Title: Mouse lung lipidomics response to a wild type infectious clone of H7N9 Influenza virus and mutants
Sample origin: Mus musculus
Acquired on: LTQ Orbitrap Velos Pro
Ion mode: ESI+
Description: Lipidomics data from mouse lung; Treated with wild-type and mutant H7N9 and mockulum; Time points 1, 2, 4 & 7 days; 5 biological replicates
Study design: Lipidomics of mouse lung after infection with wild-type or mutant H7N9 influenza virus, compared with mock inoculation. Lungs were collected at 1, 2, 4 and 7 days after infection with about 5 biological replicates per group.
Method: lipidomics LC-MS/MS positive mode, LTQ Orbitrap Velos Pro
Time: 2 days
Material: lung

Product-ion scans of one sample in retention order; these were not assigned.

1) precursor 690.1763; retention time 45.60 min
moz: [184.0724, 357.0657, 359.0617, 287.0042, 358.0673, 356.0639, 185.0766, 355.0653, 283.0454, 286.0056]
rel_int: [999, 264, 93, 75, 68, 67, 64, 52, 41, 41]

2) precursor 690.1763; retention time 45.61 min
moz: [373.0622, 357.0051, 375.0737, 374.0634, 359.0346, 372.0614, 358.0551, 371.0615, 183.9732, 355.0248]
rel_int: [999, 602, 599, 496, 342, 332, 290, 266, 260, 192]

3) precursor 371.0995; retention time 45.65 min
moz: [195.0350, 116.9676, 285.0084, 268.9487, 310.9953, 355.0679]
rel_int: [999, 402, 184, 82, 48, 40]

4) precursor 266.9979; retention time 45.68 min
moz: [249.1482, 169.0484, 231.2162, 221.2390, 203.1737, 211.0799, 250.0804, 207.1835, 123.1217, 193.0947]
rel_int: [999, 240, 191, 189, 150, 142, 107, 106, 89, 82]

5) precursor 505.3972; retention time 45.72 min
moz: [460.3759, 487.4508, 489.1820, 488.4549, 283.0939, 417.1344, 445.4773, 281.1723, 497.2025, 447.3377]
rel_int: [999, 987, 560, 500, 481, 445, 409, 223, 171, 154]

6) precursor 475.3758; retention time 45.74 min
moz: [289.0683, 317.1164, 303.0675, 141.0721, 307.1655, 99.1036, 169.1432, 85.1124, 113.0985, 321.2111]
rel_int: [999, 715, 588, 494, 351, 285, 270, 232, 230, 222]

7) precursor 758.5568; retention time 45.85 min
moz: [183.9716, 184.9623, 503.0936, 185.9265, 280.9772, 429.0479, 653.1426, 740.5355, 551.1133]
rel_int: [999, 270, 136, 121, 106, 84, 44, 40, 30]

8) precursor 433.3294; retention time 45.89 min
moz: [275.0354, 289.0074, 127.0292, 141.0193, 85.0811, 293.1247, 307.1613, 320.8643, 322.9241, 148.9195]
rel_int: [999, 869, 570, 516, 299, 253, 217, 209, 179, 173]

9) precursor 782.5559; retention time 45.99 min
moz: [183.9885, 184.9803, 186.0350, 565.6332, 723.5380]
rel_int: [999, 281, 95, 32, 32]

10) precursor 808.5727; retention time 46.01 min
moz: [184.0020, 184.9893, 623.5360, 185.9769, 790.6033]
rel_int: [999, 207, 175, 72, 33]

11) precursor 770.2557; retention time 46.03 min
moz: [645.5129, 646.5511, 711.5168, 710.4720, 552.4224, 518.3805, 183.9854, 752.5850, 751.8018, 726.4895]
rel_int: [999, 757, 525, 515, 358, 260, 241, 155, 147, 117]

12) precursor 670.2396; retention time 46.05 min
moz: [593.1384, 371.1361, 653.3917, 355.1800, 652.6853, 445.2361, 265.1169, 577.1865, 571.5630, 651.8737]
rel_int: [999, 243, 174, 145, 132, 106, 96, 75, 70, 69]

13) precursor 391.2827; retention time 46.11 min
moz: [279.1382, 149.0038, 113.0795, 167.0077, 261.1578, 373.4277]
rel_int: [999, 903, 273, 224, 147, 52]

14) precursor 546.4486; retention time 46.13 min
moz: [529.7173, 447.3588, 528.4548, 441.3675, 459.2660, 501.3867, 483.3456, 487.3033, 484.4858]
rel_int: [999, 313, 275, 67, 57, 49, 43, 33, 31]

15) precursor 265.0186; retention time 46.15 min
moz: [247.1581, 248.0494, 229.2889, 149.0413, 223.1372, 219.2097, 191.2325, 109.1372, 246.2268, 177.2001]
rel_int: [999, 128, 108, 104, 83, 81, 80, 76, 73, 68]

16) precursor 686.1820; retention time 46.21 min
moz: [355.0685, 223.0625, 299.0605, 281.0500, 285.0085, 225.0419, 429.0869, 359.0273, 341.0164, 297.0813]
rel_int: [999, 510, 502, 364, 198, 166, 151, 115, 85, 64]

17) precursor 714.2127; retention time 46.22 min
moz: [355.0292, 371.0639, 573.5979, 429.1122, 655.5896, 281.0778, 373.1301, 297.0638, 266.9978, 669.1174]
rel_int: [999, 982, 943, 86, 65, 47, 45, 38, 37, 33]

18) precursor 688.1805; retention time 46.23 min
moz: [357.0660, 355.0684, 223.0625, 299.0602, 356.0685, 281.0496, 301.0575, 225.0450, 283.0469, 285.0089]
rel_int: [999, 746, 635, 519, 432, 400, 347, 232, 232, 221]

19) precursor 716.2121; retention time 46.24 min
moz: [355.1640, 373.2200, 371.1510, 429.1735, 357.1576, 575.6683, 356.1249, 667.2404, 372.1801, 445.2347]
rel_int: [999, 854, 670, 667, 630, 466, 380, 323, 250, 199]

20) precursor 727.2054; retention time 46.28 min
moz: [667.5868, 629.5750, 668.5234, 682.5114, 681.5809, 398.3923, 607.7827, 339.2603, 709.5922, 544.5628]
rel_int: [999, 671, 523, 271, 126, 119, 108, 83, 77, 68]

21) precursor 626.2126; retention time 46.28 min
moz: [355.0681, 223.0625, 285.0080, 299.0602, 359.0270, 281.0499, 341.0165, 225.0415, 149.0439, 371.0996]
rel_int: [999, 334, 322, 280, 221, 221, 149, 116, 83, 81]

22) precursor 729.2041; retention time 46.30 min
moz: [184.0013, 564.3411, 711.5286, 631.5457, 670.6183, 185.0031, 545.3884, 669.5470, 580.1718, 490.1216]
rel_int: [999, 460, 314, 275, 175, 165, 153, 149, 137, 125]

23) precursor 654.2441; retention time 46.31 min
moz: [371.0901, 445.0883, 355.0420, 636.5797, 519.2199, 429.1699, 223.0706, 637.6901, 367.3769, 549.2698]
rel_int: [999, 541, 308, 125, 87, 80, 62, 59, 47, 46]

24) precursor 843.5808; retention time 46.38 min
moz: [825.6417, 583.5879, 519.4795, 785.6101, 658.6472, 651.6277, 783.6278, 198.9123, 784.6149, 758.6273]
rel_int: [999, 896, 838, 636, 616, 490, 482, 462, 405, 370]

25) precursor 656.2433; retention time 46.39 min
moz: [371.0475, 373.1170, 611.5806, 447.1772, 371.9894, 445.1512, 355.0965, 593.3578, 638.6798, 357.0197]
rel_int: [999, 627, 592, 507, 411, 372, 368, 359, 336, 267]

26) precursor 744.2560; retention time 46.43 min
moz: [184.0724, 146.9813, 619.4644, 620.4691, 355.0665, 560.4989, 359.0219, 185.0753, 452.9396, 561.5131]
rel_int: [999, 179, 139, 117, 50, 45, 42, 39, 38, 36]

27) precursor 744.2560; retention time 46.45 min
moz: [429.0685, 619.5948, 445.1051, 355.0421, 620.5437, 667.2659, 639.1808, 681.1943, 507.1100, 371.0825]
rel_int: [999, 913, 788, 688, 575, 430, 341, 340, 340, 300]

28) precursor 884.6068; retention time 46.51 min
moz: [627.6588, 258.0320, 802.6580, 783.6545, 699.5634, 866.7051, 797.5913, 825.5044, 828.5781, 852.5590]
rel_int: [999, 544, 530, 521, 435, 226, 145, 108, 92, 83]

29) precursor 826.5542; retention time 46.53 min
moz: [627.5886, 808.6458, 767.6533, 641.6110, 741.6866, 768.6115, 183.9529, 725.5696, 643.5299, 341.3719]
rel_int: [999, 289, 175, 128, 101, 77, 67, 55, 48, 40]

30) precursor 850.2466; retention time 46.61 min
moz: [815.1079, 355.0748, 371.0253, 503.1719, 445.1356, 429.1032, 577.0701, 281.0971, 221.9587, 341.0216]
rel_int: [999, 674, 215, 209, 194, 192, 167, 144, 78, 76]

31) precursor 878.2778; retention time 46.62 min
moz: [355.0421, 815.1827, 371.0706, 445.0780, 429.0709, 503.1175, 281.0043, 341.0070, 577.1360, 267.0382]
rel_int: [999, 414, 337, 291, 278, 257, 250, 142, 136, 131]

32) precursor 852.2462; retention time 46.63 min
moz: [817.1545, 355.0997, 357.0539, 356.0876, 371.1165, 431.1646, 281.0781, 505.1533, 429.1784, 447.1817]
rel_int: [999, 257, 223, 196, 94, 84, 82, 81, 80, 78]

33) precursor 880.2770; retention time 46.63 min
moz: [355.0931, 817.2831, 357.0890, 356.0903, 505.2227, 281.1425, 371.1609, 373.1372, 445.2306, 431.1747]
rel_int: [999, 677, 599, 349, 219, 211, 189, 166, 156, 155]

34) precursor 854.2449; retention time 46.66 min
moz: [819.2604, 357.0841, 818.6110, 355.0843, 356.0693, 373.1387, 359.1545, 358.1548, 447.1817, 507.1633]
rel_int: [999, 364, 291, 187, 163, 145, 121, 118, 117, 100]

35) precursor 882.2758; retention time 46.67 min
moz: [357.0615, 819.2130, 355.0829, 358.0349, 356.0415, 431.0703, 505.1465, 282.9893, 448.2398, 447.0668]
rel_int: [999, 883, 450, 450, 440, 339, 305, 292, 287, 266]

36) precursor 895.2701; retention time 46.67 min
moz: [876.7538, 835.7029, 877.6005, 651.6588, 752.6344, 810.5475, 837.5780, 445.1269, 879.2710, 638.4963]
rel_int: [999, 747, 697, 611, 583, 573, 560, 551, 532, 527]

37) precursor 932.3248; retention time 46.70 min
moz: [286.9887, 287.9922, 348.1656, 184.0721, 195.0316]
rel_int: [999, 141, 49, 46, 33]

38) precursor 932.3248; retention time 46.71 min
moz: [286.8944, 288.0065, 348.1266, 914.6461, 627.5315, 872.6486, 349.1785, 913.8615, 668.6116, 647.4161]
rel_int: [999, 208, 133, 125, 114, 89, 85, 79, 67, 51]

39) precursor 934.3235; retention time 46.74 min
moz: [287.0455, 674.6078, 629.5856, 820.8506, 876.6316, 752.6406, 348.2617, 673.7593, 916.9126, 871.0808]
rel_int: [999, 498, 360, 237, 203, 199, 180, 170, 158, 134]

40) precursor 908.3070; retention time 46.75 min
moz: [603.6532, 647.6077, 890.2012, 628.5898, 648.6335, 849.7603, 890.8690, 429.1216, 357.0723, 850.4568]
rel_int: [999, 799, 699, 655, 593, 560, 490, 477, 430, 421]

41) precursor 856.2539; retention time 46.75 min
moz: [184.0724, 95.1337, 769.4719, 95.0226, 124.9992]
rel_int: [999, 194, 75, 66, 36]

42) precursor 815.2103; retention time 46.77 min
moz: [673.5770, 674.5642, 629.5851, 630.6915, 797.6222, 796.6030, 755.5787, 628.5946, 184.0431, 544.3744]
rel_int: [999, 938, 241, 141, 103, 72, 70, 68, 54, 47]

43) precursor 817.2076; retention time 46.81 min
moz: [675.5839, 798.7007, 799.7772, 676.6266, 757.5824, 632.6920, 184.1396, 355.0074, 731.5559, 756.4558]
rel_int: [999, 597, 406, 300, 283, 277, 276, 256, 251, 250]

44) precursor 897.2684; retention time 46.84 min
moz: [184.0723, 286.0209, 489.2376, 283.0181, 443.2516, 243.9941, 697.4951, 612.2678, 881.1210, 266.0015]
rel_int: [999, 461, 287, 244, 201, 188, 175, 175, 120, 120]

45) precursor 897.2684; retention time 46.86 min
moz: [653.6279, 879.6766, 837.6384, 878.6926, 285.9761, 637.7139, 636.7385, 711.8129, 697.7231, 865.6749]
rel_int: [999, 193, 100, 93, 74, 73, 67, 64, 61, 58]

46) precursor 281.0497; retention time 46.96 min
moz: [263.2287, 221.1392, 253.2092, 265.0759, 235.0944, 264.1627, 245.2244, 223.0469, 207.1233, 239.1392]
rel_int: [999, 869, 195, 165, 155, 132, 124, 75, 71, 67]

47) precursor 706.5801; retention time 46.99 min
moz: [184.0386, 185.0040, 186.0428, 688.6554, 187.0457]
rel_int: [999, 398, 365, 256, 41]

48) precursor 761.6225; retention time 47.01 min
moz: [184.0724, 620.4705, 185.0760, 120.9655, 164.0085, 186.0782, 288.9322]
rel_int: [999, 205, 157, 43, 37, 36, 31]

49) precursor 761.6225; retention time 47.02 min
moz: [620.4790, 718.5336, 702.5928, 183.9719, 761.6278, 743.6948, 621.6359, 725.6412, 703.6041, 576.5544]
rel_int: [999, 959, 663, 630, 611, 443, 413, 339, 245, 237]

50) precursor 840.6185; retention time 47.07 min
moz: [782.6255, 655.6166, 184.0047, 781.5476, 822.6777, 654.6577, 653.6573, 699.6860, 755.6129, 641.6264]
rel_int: [999, 795, 249, 165, 122, 93, 78, 59, 49, 47]

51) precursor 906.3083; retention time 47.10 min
moz: [429.1671, 355.1019, 887.8252, 888.7173, 889.7495, 846.6438, 341.0370, 801.5312, 627.7026, 821.7371]
rel_int: [999, 967, 959, 867, 571, 543, 510, 500, 488, 342]

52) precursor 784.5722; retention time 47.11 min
moz: [184.0041, 184.9979, 726.6030, 185.9710, 643.5208, 725.5786]
rel_int: [999, 216, 136, 77, 41, 36]

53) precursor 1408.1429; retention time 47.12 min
moz: [704.6243, 887.6906, 703.6553, 705.5862, 888.6594, 886.7029, 718.6167, 686.6602]
rel_int: [999, 684, 649, 647, 552, 318, 40, 32]

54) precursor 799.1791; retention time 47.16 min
moz: [461.2740, 780.6639, 781.5785, 740.6373, 184.0011, 743.5209, 581.4357, 739.5651, 627.6400, 741.6804]
rel_int: [999, 547, 493, 435, 396, 393, 262, 230, 135, 109]

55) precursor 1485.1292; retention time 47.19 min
moz: [965.6970, 782.6272, 703.6151, 964.8217, 796.6592, 781.6479, 704.6414, 963.9128]
rel_int: [999, 824, 499, 110, 92, 81, 54, 34]

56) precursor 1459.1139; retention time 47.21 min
moz: [939.6315, 756.6062, 703.6006, 770.5707]
rel_int: [999, 826, 554, 96]

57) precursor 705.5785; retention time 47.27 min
moz: [184.0724, 185.0761, 186.0768]
rel_int: [999, 256, 109]

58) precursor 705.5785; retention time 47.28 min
moz: [184.0106, 184.9774, 687.6064, 185.9864]
rel_int: [999, 323, 180, 137]

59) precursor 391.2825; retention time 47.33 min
moz: [148.9660, 279.0583, 113.0518, 260.9859, 166.9582, 71.1005, 373.2495]
rel_int: [999, 852, 260, 182, 179, 93, 90]

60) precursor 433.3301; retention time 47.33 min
moz: [98.9839, 149.0227, 210.9492, 208.9518, 363.0230, 345.0133]
rel_int: [999, 525, 180, 125, 44, 31]

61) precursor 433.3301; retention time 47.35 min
moz: [275.0545, 289.1004, 141.0562, 127.0502, 85.0922, 293.1249, 320.8937, 415.3520, 307.2099, 322.9088]
rel_int: [999, 968, 688, 550, 334, 280, 265, 237, 216, 204]

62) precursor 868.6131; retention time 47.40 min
moz: [611.5764, 258.0966, 683.6912, 850.4813, 767.6238, 832.9064, 808.6993, 809.7297, 836.8622, 810.8890]
rel_int: [999, 947, 542, 529, 513, 237, 190, 181, 164, 158]

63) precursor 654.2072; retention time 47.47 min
moz: [636.5093, 549.1870, 635.5908, 609.4545, 591.5511, 237.1144, 637.4894, 590.7275, 594.5574, 577.2855]
rel_int: [999, 763, 732, 574, 384, 383, 351, 325, 308, 301]

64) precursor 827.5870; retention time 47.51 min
moz: [184.0724, 305.9792, 306.9806, 307.9796, 104.1065, 185.0763, 206.0553, 650.4669]
rel_int: [999, 428, 347, 247, 132, 74, 52, 47]

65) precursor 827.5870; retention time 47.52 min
moz: [769.6091, 809.7716, 768.5597, 307.0572, 305.9984, 827.5784, 645.6564, 767.6904, 184.0793, 307.9881]
rel_int: [999, 610, 292, 264, 189, 166, 159, 152, 129, 126]

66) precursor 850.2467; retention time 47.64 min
moz: [815.2494, 355.0392, 429.0595, 371.0377, 503.1145, 445.0726, 814.2618, 280.9705, 340.9946, 577.1544]
rel_int: [999, 773, 245, 221, 215, 198, 170, 155, 134, 122]

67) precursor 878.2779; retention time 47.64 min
moz: [355.0085, 815.2148, 503.1530, 371.1353, 445.1167, 429.1054, 281.0684, 577.0389, 341.0252, 266.9403]
rel_int: [999, 437, 301, 287, 270, 260, 201, 172, 105, 94]

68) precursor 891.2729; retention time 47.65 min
moz: [872.7448, 873.6881, 726.0450, 651.5653, 771.5731, 845.6741, 513.4405, 773.8274, 623.4497, 745.4016]
rel_int: [999, 861, 724, 624, 564, 551, 535, 494, 479, 460]

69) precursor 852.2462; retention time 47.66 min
moz: [817.1348, 355.1480, 357.1292, 356.1490, 505.1991, 579.1272, 447.1578, 430.1834, 503.0420, 372.1821]
rel_int: [999, 468, 376, 194, 127, 106, 96, 95, 83, 78]

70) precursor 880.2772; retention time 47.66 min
moz: [355.0953, 357.0537, 817.1420, 281.1131, 356.0397, 371.1139, 447.1790, 636.6581, 431.1432, 372.1805]
rel_int: [999, 830, 827, 477, 405, 360, 325, 280, 264, 255]

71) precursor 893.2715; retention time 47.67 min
moz: [875.7250, 728.0974, 726.8727, 725.5184, 833.8948, 605.7448, 564.1797, 747.6190, 630.5675, 636.6626]
rel_int: [999, 866, 698, 644, 541, 530, 522, 467, 399, 375]

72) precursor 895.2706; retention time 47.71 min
moz: [877.7590, 835.3020, 810.6790, 613.6324, 876.8365, 635.7026, 813.8616, 429.1551, 640.7234, 283.0226]
rel_int: [999, 920, 664, 654, 544, 505, 464, 351, 338, 331]

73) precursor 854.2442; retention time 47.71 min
moz: [184.0724, 671.4967, 146.9814, 95.0223, 439.8574, 121.9379, 642.6660, 184.9964, 398.4629, 141.8317]
rel_int: [999, 229, 96, 65, 46, 46, 42, 40, 40, 39]

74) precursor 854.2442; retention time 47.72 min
moz: [795.5302, 819.2827, 357.0681, 671.6057, 356.1817, 358.1165, 184.1068, 818.0818, 836.6465, 447.1601]
rel_int: [999, 528, 240, 211, 100, 93, 91, 87, 77, 70]

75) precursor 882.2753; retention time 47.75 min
moz: [819.1428, 795.6184, 357.0938, 864.6237, 283.0915, 183.9870, 581.1397, 358.1042, 863.7158, 447.1531]
rel_int: [999, 984, 940, 646, 574, 559, 559, 466, 407, 380]

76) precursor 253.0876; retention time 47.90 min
moz: [235.1505, 211.0364, 195.0045, 217.2346, 193.1142, 169.0824, 197.2505, 207.2418, 235.9655, 177.1556]
rel_int: [999, 907, 579, 137, 129, 89, 74, 65, 61, 51]

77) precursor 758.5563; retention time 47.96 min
moz: [183.9964, 184.9920, 503.1993, 280.9915, 185.9991, 429.1357, 653.0923, 355.1505, 740.4886]
rel_int: [999, 249, 170, 152, 124, 112, 52, 33, 32]

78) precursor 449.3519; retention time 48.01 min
moz: [291.1360, 290.1596, 141.0789, 142.0736, 431.4216, 289.2100, 309.1600, 308.1891, 85.0833, 433.0981]
rel_int: [999, 884, 689, 651, 470, 368, 333, 282, 254, 186]

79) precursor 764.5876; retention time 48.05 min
moz: [623.5198, 706.5823, 183.9711]
rel_int: [999, 231, 161]

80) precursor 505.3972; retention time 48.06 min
moz: [487.5795, 460.3863, 489.2178, 281.0771, 283.0739, 488.5398, 282.1325, 417.1317, 497.1214, 486.6761]
rel_int: [999, 731, 527, 515, 507, 418, 328, 287, 252, 219]

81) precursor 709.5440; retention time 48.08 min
moz: [184.0726, 185.0762, 186.0769, 187.0803, 124.9994]
rel_int: [999, 372, 314, 43, 37]

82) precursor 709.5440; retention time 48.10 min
moz: [183.9939, 184.9825, 185.9638, 186.9484]
rel_int: [999, 439, 369, 59]

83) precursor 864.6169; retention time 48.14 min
moz: [801.1565, 563.1595, 728.5159, 785.1183, 846.6860, 679.6711, 806.6506, 355.0424, 802.1881, 579.0060]
rel_int: [999, 694, 478, 248, 224, 207, 190, 174, 165, 157]

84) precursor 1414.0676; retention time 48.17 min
moz: [707.6223, 706.6372, 708.5986, 721.6633, 722.6578, 720.6329, 890.6917, 891.6814, 1355.0833]
rel_int: [999, 584, 535, 144, 75, 74, 60, 48, 43]

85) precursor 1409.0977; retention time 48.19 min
moz: [889.6459, 706.5588, 703.5963, 720.6018, 717.6976]
rel_int: [999, 725, 603, 91, 34]

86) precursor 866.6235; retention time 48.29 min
moz: [803.3020, 808.6478, 848.5588, 565.0847, 625.6254, 681.6842, 807.6449, 564.1739, 728.6998, 655.0096]
rel_int: [999, 533, 495, 320, 235, 201, 162, 157, 112, 108]

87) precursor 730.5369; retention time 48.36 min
moz: [183.9805, 671.4733, 670.4962, 547.4768, 546.4819, 712.7133, 184.9643, 669.5200]
rel_int: [999, 800, 483, 81, 70, 65, 45, 41]

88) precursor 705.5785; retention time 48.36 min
moz: [184.0025, 185.0710, 687.7151, 186.1521, 269.1028, 646.4334, 167.0168, 369.2756]
rel_int: [999, 300, 167, 130, 68, 62, 53, 41]

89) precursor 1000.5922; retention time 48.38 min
moz: [982.9010, 817.7828, 806.7029, 942.9496, 697.4805, 938.3682, 941.7534, 963.8711, 639.3619, 617.4374]
rel_int: [999, 587, 506, 489, 446, 424, 384, 339, 303, 293]

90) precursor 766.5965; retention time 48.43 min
moz: [183.9997, 625.5830, 707.5004, 721.5146, 708.6953, 748.5333, 749.4010, 583.5640, 661.5314, 730.6813]
rel_int: [999, 320, 291, 231, 165, 147, 90, 57, 36, 36]

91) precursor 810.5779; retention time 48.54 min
moz: [184.0724, 185.0760, 186.0767, 187.0802, 124.9996]
rel_int: [999, 354, 294, 65, 32]

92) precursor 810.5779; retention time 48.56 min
moz: [184.0044, 728.5665, 185.0050, 186.0113, 669.6594, 625.5900, 792.5201, 187.0199]
rel_int: [999, 509, 383, 329, 73, 67, 48, 45]

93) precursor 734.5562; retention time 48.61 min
moz: [184.0039, 184.9867, 185.9803]
rel_int: [999, 253, 101]

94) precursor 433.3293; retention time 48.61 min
moz: [98.9838, 149.0225, 210.9492, 208.9516]
rel_int: [999, 459, 152, 139]

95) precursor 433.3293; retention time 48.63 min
moz: [275.0682, 289.0868, 141.0083, 127.0303, 320.9068, 293.0938, 322.8883, 307.1645, 148.9441, 415.3261]
rel_int: [999, 900, 580, 542, 460, 342, 328, 246, 211, 170]

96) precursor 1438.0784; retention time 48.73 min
moz: [732.5886, 706.5613, 746.6189, 720.5760, 915.6853, 889.6638, 1379.1583, 707.3682]
rel_int: [999, 839, 149, 124, 54, 50, 47, 36]

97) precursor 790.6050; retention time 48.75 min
moz: [605.6031, 649.5565, 732.6016, 183.9995, 772.5885, 610.7704, 526.4769, 773.5426, 604.6077, 731.6161]
rel_int: [999, 937, 798, 495, 158, 60, 50, 41, 39, 33]

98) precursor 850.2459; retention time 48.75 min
moz: [184.0724, 222.0125, 302.0072, 185.0767, 478.3227, 629.5466, 513.3386, 476.3187, 300.0089, 102.9666]
rel_int: [999, 329, 205, 90, 79, 77, 50, 46, 42, 39]

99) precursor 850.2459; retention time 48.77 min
moz: [815.2386, 355.0532, 832.4979, 371.1520, 814.5977, 503.2408, 445.1731, 651.6138, 281.0062, 577.2242]
rel_int: [999, 824, 408, 283, 283, 266, 212, 190, 180, 180]

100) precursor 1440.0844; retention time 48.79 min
moz: [733.6337, 707.6335, 734.6143, 706.6283, 732.6875, 708.6248, 721.6539, 747.6495, 1381.1156, 748.6385]
rel_int: [999, 859, 609, 536, 530, 496, 145, 118, 98, 84]

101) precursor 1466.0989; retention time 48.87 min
moz: [733.6237, 734.5703, 732.6151, 747.6201, 748.5865, 746.6250, 916.6448, 1407.1288, 917.6786]
rel_int: [999, 553, 551, 139, 85, 84, 67, 53, 46]

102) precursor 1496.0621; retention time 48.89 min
moz: [764.6837, 732.6432, 790.7155, 748.5436, 746.7013, 1130.7489, 706.6667, 778.6429, 763.7031, 749.6224]
rel_int: [999, 907, 478, 300, 274, 268, 218, 113, 101, 91]

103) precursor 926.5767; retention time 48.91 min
moz: [908.6431, 867.5023, 732.8658, 729.8831, 657.3571, 839.6167, 798.7694, 664.6520, 480.3108, 758.4108]
rel_int: [999, 440, 244, 218, 188, 156, 153, 152, 148, 144]

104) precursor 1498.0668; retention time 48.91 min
moz: [184.0723, 1298.4299, 1157.6771, 1459.9622, 185.0762, 1235.5769, 1259.9789, 1135.6713, 1222.4369, 238.9850]
rel_int: [999, 165, 136, 105, 99, 75, 65, 61, 58, 57]

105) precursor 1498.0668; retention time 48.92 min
moz: [766.6991, 732.7349, 792.6760, 734.6742, 765.7314, 1132.1133, 749.6404, 733.6904, 764.8267, 747.7709]
rel_int: [999, 540, 389, 349, 321, 311, 290, 278, 186, 160]

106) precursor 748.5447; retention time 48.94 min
moz: [184.0393, 730.5907, 688.5668, 689.5465, 362.3068, 496.3685, 607.6880, 565.5529]
rel_int: [999, 478, 101, 85, 41, 38, 36, 31]

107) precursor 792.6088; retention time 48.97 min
moz: [623.5453, 183.9796, 734.6285, 651.5854, 774.6996, 733.4175, 607.6224]
rel_int: [999, 129, 119, 91, 73, 54, 47]

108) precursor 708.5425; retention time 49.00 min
moz: [184.0724, 185.0761, 186.0768]
rel_int: [999, 252, 116]

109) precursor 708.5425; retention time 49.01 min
moz: [184.0277, 185.0152, 186.0174]
rel_int: [999, 294, 145]

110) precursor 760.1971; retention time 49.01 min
moz: [355.0682, 184.0723, 285.0081, 359.0268, 223.0623, 299.0602, 281.0498, 341.0165, 429.0870, 225.0420]
rel_int: [999, 541, 340, 306, 257, 253, 223, 174, 101, 96]

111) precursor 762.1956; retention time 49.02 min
moz: [184.0723, 355.0681, 357.0660, 285.0082, 299.0603, 356.0686, 287.0049, 281.0498, 223.0627, 359.0253]
rel_int: [999, 193, 186, 148, 96, 89, 88, 81, 77, 77]

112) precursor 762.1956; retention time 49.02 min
moz: [373.0659, 357.0388, 371.0633, 355.0594, 447.1104, 372.0616, 356.0387, 445.0958, 431.0865, 446.0757]
rel_int: [999, 911, 910, 871, 622, 609, 474, 383, 359, 248]

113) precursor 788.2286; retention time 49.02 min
moz: [646.4855, 184.0723, 164.0075, 120.9656, 624.5024, 647.4891, 603.5328, 625.5063, 744.4648, 645.4807]
rel_int: [999, 441, 418, 330, 280, 265, 135, 103, 99, 83]

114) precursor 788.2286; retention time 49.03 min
moz: [744.5118, 646.5231, 745.4872, 647.5488, 371.0479, 603.5403, 355.0353, 743.5374, 445.0527, 645.5336]
rel_int: [999, 723, 272, 240, 208, 208, 185, 91, 75, 72]

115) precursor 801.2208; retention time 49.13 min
moz: [741.4788, 754.6312, 742.5853, 184.0373, 782.7031, 783.6541, 605.6068, 606.7371, 660.5543, 563.2512]
rel_int: [999, 735, 724, 667, 569, 548, 446, 360, 228, 225]

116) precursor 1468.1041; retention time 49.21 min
moz: [184.0724, 185.0761, 186.0767, 124.9993]
rel_int: [999, 203, 113, 45]

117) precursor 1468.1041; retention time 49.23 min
moz: [734.6410, 733.6469, 735.6241, 732.6185, 736.6393, 748.6819, 747.6692, 749.6742, 1409.2646, 918.8312]
rel_int: [999, 709, 707, 226, 221, 150, 96, 90, 73, 63]

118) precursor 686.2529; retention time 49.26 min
moz: [609.1127, 355.0471, 371.1414, 431.1006, 429.0927, 579.1507, 668.9564, 430.1447, 357.0714, 184.0248]
rel_int: [999, 736, 721, 456, 348, 278, 215, 186, 157, 113]
